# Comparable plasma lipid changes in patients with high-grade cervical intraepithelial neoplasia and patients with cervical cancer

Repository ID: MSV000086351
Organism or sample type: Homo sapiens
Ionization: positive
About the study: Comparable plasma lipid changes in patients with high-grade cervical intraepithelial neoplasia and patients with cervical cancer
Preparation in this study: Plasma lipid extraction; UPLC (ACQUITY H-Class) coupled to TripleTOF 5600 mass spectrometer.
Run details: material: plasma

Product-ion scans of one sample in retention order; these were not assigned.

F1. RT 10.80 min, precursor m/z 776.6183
MINOR, 5-20% | 718.6038,718.5773,718.5470
DOMINANT, above 50% of base peak | 776.6298,776.6219

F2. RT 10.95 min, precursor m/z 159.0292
MINOR, 5-20% | 54.9936
MAJOR, 20-50% | 159.0330,98.9814,98.9744,98.9715
DOMINANT, above 50% of base peak | 98.9772

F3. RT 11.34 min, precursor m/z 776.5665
TRACE, below 5% | 385.2678
MINOR, 5-20% | 774.1709,718.5621
DOMINANT, above 50% of base peak | 776.5629,776.5551

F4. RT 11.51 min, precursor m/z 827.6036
MINOR, 5-20% | 769.5354
DOMINANT, above 50% of base peak | 827.6034,827.5953

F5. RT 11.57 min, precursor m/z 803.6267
MINOR, 5-20% | 745.6200,745.6084,413.2642
DOMINANT, above 50% of base peak | 803.6320,803.6200

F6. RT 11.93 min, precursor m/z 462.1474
MAJOR, 20-50% | 445.1369,445.1041,429.1004,429.0916,429.0828
DOMINANT, above 50% of base peak | 462.1477,462.1417,445.1280,445.1190,445.1101

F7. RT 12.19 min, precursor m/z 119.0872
MINOR, 5-20% | 91.0663,79.0541,72.0821,65.0439,60.0523
MAJOR, 20-50% | 91.0568,91.0541,91.0501
DOMINANT, above 50% of base peak | 119.0893,119.0862

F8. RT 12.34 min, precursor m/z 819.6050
TRACE, below 5% | 118.1260
MINOR, 5-20% | 796.6404,796.6165
DOMINANT, above 50% of base peak | 819.6143,819.6021

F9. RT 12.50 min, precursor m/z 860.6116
TRACE, below 5% | 111.1157
MINOR, 5-20% | 802.6302
DOMINANT, above 50% of base peak | 860.6176,860.6052

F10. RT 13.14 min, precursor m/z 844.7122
MAJOR, 20-50% | 786.6831,786.6316
DOMINANT, above 50% of base peak | 844.7215,844.7133,786.6712,786.6633,786.6553,786.6434

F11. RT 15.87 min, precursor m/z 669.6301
MAJOR, 20-50% | 370.3687,369.3607,369.3471,369.3362
DOMINANT, above 50% of base peak | 669.6374,669.6227,370.3606,370.3552,370.3443,369.3525

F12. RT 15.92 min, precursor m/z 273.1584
MINOR, 5-20% | 59.0622
MAJOR, 20-50% | 215.0048
DOMINANT, above 50% of base peak | 273.1581,215.0007
